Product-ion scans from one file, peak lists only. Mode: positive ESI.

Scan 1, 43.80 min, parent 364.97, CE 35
Peak Mass height
1 185.00 484
2 213.05 999
3 281.14 93
4 288.29 406

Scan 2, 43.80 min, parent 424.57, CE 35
Peak Mass height
1 307.34 133
2 333.79 204
3 334.74 219
4 338.77 205
5 352.84 206
6 354.28 145
7 362.11 159
8 367.02 158
9 369.03 171
10 379.76 999
11 380.94 382
12 397.34 440
13 398.62 275
14 400.85 134
15 406.11 405
16 407.19 226
17 412.67 130
18 413.76 201
19 415.18 613
20 416.11 234
21 418.46 169
22 424.87 462

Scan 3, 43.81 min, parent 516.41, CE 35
Peak Mass height
1 175.12 32
2 288.26 999
3 498.52 63
4 500.90 33
5 506.54 35
6 507.21 31

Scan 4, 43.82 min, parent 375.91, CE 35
Peak Mass height
1 246.88 520
2 248.97 160
3 249.92 205
4 264.23 203
5 264.85 419
6 304.09 182
7 305.04 268
8 318.34 305
9 330.73 591
10 331.89 999
11 332.86 342
12 335.29 225
13 336.56 237
14 348.33 259
15 349.56 625
16 357.21 335
17 358.08 269
18 363.59 397
19 366.42 583
20 369.47 174
21 370.48 252
22 375.68 789

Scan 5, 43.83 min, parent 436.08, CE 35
Peak Mass height
1 199.17 60
2 272.04 37
3 300.07 45
4 331.78 62
5 345.88 131
6 363.48 47
7 364.45 41
8 376.04 39
9 376.90 34
10 391.31 34
11 392.11 43
12 410.68 32
13 418.12 76
14 419.55 33
15 426.01 48
16 427.12 999

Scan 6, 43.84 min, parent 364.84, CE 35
Peak Mass height
1 185.01 467
2 213.03 999
3 281.18 97
4 288.26 445

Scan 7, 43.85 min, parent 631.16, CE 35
Peak Mass height
1 271.08 50
2 272.15 41
3 288.15 999
4 289.20 585
5 353.04 38
6 386.26 47
7 428.66 33
8 464.85 36
9 502.46 37
10 523.01 39
11 553.15 34
12 554.98 39
13 571.64 38
14 575.53 62
15 611.06 38
16 612.66 213
17 613.68 135
18 615.77 56
19 616.51 34
20 618.87 45
21 621.67 102
22 622.74 37

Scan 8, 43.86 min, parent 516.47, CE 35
Peak Mass height
1 288.21 999
2 498.14 60
3 499.21 37
4 506.74 31
5 507.49 32

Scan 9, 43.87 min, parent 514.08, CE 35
Peak Mass height
1 424.10 311
2 439.87 527
3 441.25 180
4 447.06 159
5 450.06 267
6 452.32 272
7 453.39 236
8 469.67 253
9 470.74 229
10 471.93 189
11 472.77 222
12 493.25 158
13 495.13 268
14 495.97 416
15 496.63 243
16 497.51 242
17 498.44 346
18 501.37 326
19 502.00 460
20 502.96 347
21 504.52 999
22 505.40 281

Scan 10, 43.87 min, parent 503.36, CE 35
Peak Mass height
1 281.07 311
2 298.70 341
3 376.01 187
4 376.94 208
5 410.57 203
6 412.93 270
7 430.22 417
8 433.70 222
9 458.84 366
10 459.76 488
11 461.74 251
12 476.74 241
13 482.99 260
14 485.07 709
15 486.98 307
16 488.16 376
17 490.97 558
18 493.87 999
19 494.85 276
20 495.73 239
21 496.79 213
22 503.73 279

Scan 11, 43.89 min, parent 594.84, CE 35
Peak Mass height
1 481.55 498
2 486.16 250
3 513.66 210
4 522.88 381
5 523.77 277
6 528.43 205
7 532.66 198
8 533.97 225
9 550.05 240
10 550.93 272
11 551.69 276
12 555.39 180
13 568.57 200
14 569.87 175
15 571.37 211
16 575.07 392
17 576.32 437
18 577.19 448
19 582.82 999
20 583.47 332
21 585.61 529
22 586.47 407

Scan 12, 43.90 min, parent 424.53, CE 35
Peak Mass height
1 333.91 153
2 351.96 169
3 354.02 155
4 365.42 191
5 366.82 183
6 369.02 186
7 379.94 999
8 380.87 359
9 381.99 323
10 383.79 179
11 397.75 509
12 398.74 285
13 405.89 490
14 407.17 354
15 408.91 145
16 413.78 157
17 415.02 691
18 415.69 431
19 416.63 184
20 418.67 188
21 420.08 161
22 424.82 295

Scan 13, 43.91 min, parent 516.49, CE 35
Peak Mass height
1 288.18 999
2 498.36 33
3 499.38 35
4 501.16 32
5 506.94 47

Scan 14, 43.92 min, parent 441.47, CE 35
Peak Mass height
1 350.97 413
2 353.08 336
3 368.07 379
4 377.96 341
5 379.41 491
6 382.97 526
7 385.00 349
8 396.92 807
9 397.85 720
10 399.79 699
11 414.59 338
12 415.79 513
13 422.84 716
14 423.46 796
15 424.46 444
16 426.76 443
17 430.41 498
18 431.29 354
19 431.95 999
20 432.86 600
21 434.86 352
22 441.83 628

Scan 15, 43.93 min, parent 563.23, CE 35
Peak Mass height
1 317.17 44
2 472.06 81
3 473.40 41
4 475.29 38
5 489.65 75
6 490.53 51
7 491.57 66
8 499.00 70
9 501.77 78
10 503.20 70
11 518.97 59
12 519.84 45
13 526.66 44
14 534.71 43
15 536.86 38
16 544.68 218
17 545.44 329
18 548.52 40
19 550.84 73
20 553.51 317
21 554.15 999
22 554.91 56

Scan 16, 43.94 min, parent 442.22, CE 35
Peak Mass height
1 314.94 315
2 335.14 188
3 351.85 219
4 367.79 185
5 377.84 334
6 380.00 451
7 381.90 305
8 385.83 257
9 386.82 180
10 397.25 333
11 398.79 511
12 402.09 184
13 415.75 233
14 423.79 999
15 425.14 210
16 427.23 281
17 429.85 219
18 430.68 402
19 432.34 570
20 433.07 291
21 433.67 181
22 442.25 335

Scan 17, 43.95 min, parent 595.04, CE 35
Peak Mass height
1 445.69 171
2 504.16 173
3 520.70 197
4 521.80 304
5 522.83 576
6 523.81 176
7 527.87 265
8 530.76 234
9 533.70 249
10 536.02 176
11 537.76 220
12 550.60 239
13 551.90 317
14 568.68 219
15 569.51 176
16 576.14 318
17 577.24 334
18 579.51 330
19 581.04 247
20 583.13 999
21 585.19 324
22 586.06 449

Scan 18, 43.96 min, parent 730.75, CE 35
Peak Mass height
1 271.23 46
2 272.14 42
3 288.23 998
4 289.30 999
5 290.26 357
6 442.36 56
7 443.40 50
8 556.43 41
9 712.57 160
10 713.55 211

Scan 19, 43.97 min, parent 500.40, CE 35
Peak Mass height
1 410.16 217
2 411.02 151
3 423.85 198
4 425.92 245
5 429.04 166
6 443.52 188
7 456.10 230
8 457.22 220
9 458.27 230
10 474.66 141
11 481.83 330
12 482.83 284
13 483.98 251
14 484.71 288
15 485.67 401
16 486.50 173
17 487.69 190
18 488.94 218
19 489.96 211
20 490.87 999
21 491.85 342
22 500.64 245

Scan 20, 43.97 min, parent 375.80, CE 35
Peak Mass height
1 246.72 750
2 247.97 455
3 248.96 209
4 264.52 513
5 303.82 250
6 304.94 233
7 320.04 209
8 330.97 646
9 331.86 999
10 333.01 371
11 346.96 259
12 348.94 315
13 349.89 347
14 351.83 301
15 357.03 447
16 358.14 337
17 366.16 442
18 367.04 442
19 369.16 411
20 370.11 343
21 372.47 233
22 375.85 462

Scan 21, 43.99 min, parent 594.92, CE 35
Peak Mass height
1 466.97 170
2 481.34 489
3 520.92 340
4 522.65 350
5 523.68 256
6 527.47 210
7 530.18 222
8 532.62 184
9 538.97 289
10 550.60 430
11 551.47 342
12 569.01 190
13 575.88 181
14 576.82 551
15 577.85 278
16 579.38 244
17 580.47 155
18 582.92 999
19 584.65 287
20 585.84 264
21 586.53 335
22 594.96 787

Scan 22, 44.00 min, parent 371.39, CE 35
Peak Mass height
1 244.01 426
2 244.89 717
3 299.08 262
4 300.17 262
5 315.24 328
6 327.00 561
7 327.85 319
8 328.94 507
9 329.91 435
10 342.62 466
11 344.85 331
12 345.73 294
13 346.86 323
14 347.78 837
15 352.99 999
16 354.04 412
17 355.01 634
18 357.02 270
19 360.78 502
20 361.81 497
21 365.09 346
22 365.89 294

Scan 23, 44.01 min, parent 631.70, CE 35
Peak Mass height
1 239.98 143
2 274.21 124
3 288.17 171
4 289.21 168
5 325.15 123
6 345.41 259
7 353.16 430
8 440.22 185
9 460.41 272
10 502.35 232
11 509.06 80
12 537.25 204
13 555.15 379
14 556.20 64
15 558.46 68
16 559.60 67
17 575.45 999
18 613.07 426
19 614.31 81
20 616.76 67
21 622.26 275
22 623.25 61

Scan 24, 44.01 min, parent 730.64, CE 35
Peak Mass height
1 271.24 45
2 272.20 40
3 288.23 999
4 289.23 919
5 290.19 397
6 441.49 34
7 442.37 48
8 443.29 58
9 501.47 31
10 556.44 40
11 712.53 128
12 713.57 236

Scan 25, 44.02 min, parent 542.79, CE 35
Peak Mass height
1 203.98 389
2 317.29 382
3 393.04 237
4 427.23 394
5 428.23 242
6 457.00 142
7 467.85 184
8 474.38 272
9 482.94 192
10 484.03 148
11 498.17 177
12 499.05 172
13 523.79 364
14 524.78 474
15 525.48 291
16 526.68 206
17 527.38 160
18 529.76 161
19 530.66 355
20 533.17 999
21 534.03 523
22 542.66 275

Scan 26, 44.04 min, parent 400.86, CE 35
Peak Mass height
1 273.97 359
2 329.06 361
3 337.16 384
4 343.10 552
5 356.08 302
6 356.95 854
7 359.00 466
8 365.28 370
9 373.02 294
10 374.96 391
11 376.87 329
12 380.19 273
13 382.25 663
14 383.06 587
15 385.07 688
16 386.34 990
17 388.78 437
18 390.93 511
19 391.92 999
20 393.86 442
21 394.60 381
22 401.12 394

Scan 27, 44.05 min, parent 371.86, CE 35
Peak Mass height
1 244.76 707
2 288.23 999
3 317.01 148
4 326.83 348
5 327.98 213
6 328.89 218
7 330.01 169
8 330.86 196
9 345.67 239
10 346.69 148
11 347.77 200
12 348.69 204
13 353.05 489
14 354.11 419
15 355.14 803
16 356.70 219
17 359.54 188
18 360.56 205
19 362.12 642
20 363.01 185
21 365.83 324
22 371.81 520

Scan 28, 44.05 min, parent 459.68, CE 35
Peak Mass height
1 340.74 216
2 345.33 999
3 399.07 259
4 399.82 230
5 401.86 266
6 402.92 208
7 415.05 424
8 415.98 320
9 417.23 313
10 420.67 245
11 423.94 252
12 431.60 361
13 441.09 935
14 442.30 656
15 443.39 768
16 444.73 352
17 445.65 283
18 447.15 270
19 450.10 573
20 450.93 660
21 452.21 217
22 459.85 487

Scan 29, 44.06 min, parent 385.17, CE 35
Peak Mass height
1 175.10 107
2 257.81 113
3 304.96 223
4 311.63 135
5 312.95 108
6 318.22 243
7 320.87 121
8 329.15 146
9 329.90 185
10 340.76 310
11 341.93 163
12 356.66 105
13 359.97 133
14 361.85 118
15 367.14 275
16 368.26 153
17 372.49 110
18 374.48 102
19 375.58 999
20 376.56 222
21 379.82 116
22 385.18 356

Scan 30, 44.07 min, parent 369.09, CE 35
Peak Mass height
1 242.81 999
2 254.06 288
3 298.39 336
4 304.88 246
5 312.12 284
6 313.92 304
7 324.16 411
8 324.86 615
9 326.10 305
10 327.01 472
11 340.94 334
12 342.08 353
13 342.75 484
14 344.16 302
15 344.83 581
16 350.20 356
17 351.10 599
18 358.86 385
19 359.93 656
20 362.62 577
21 363.58 247
22 369.26 744
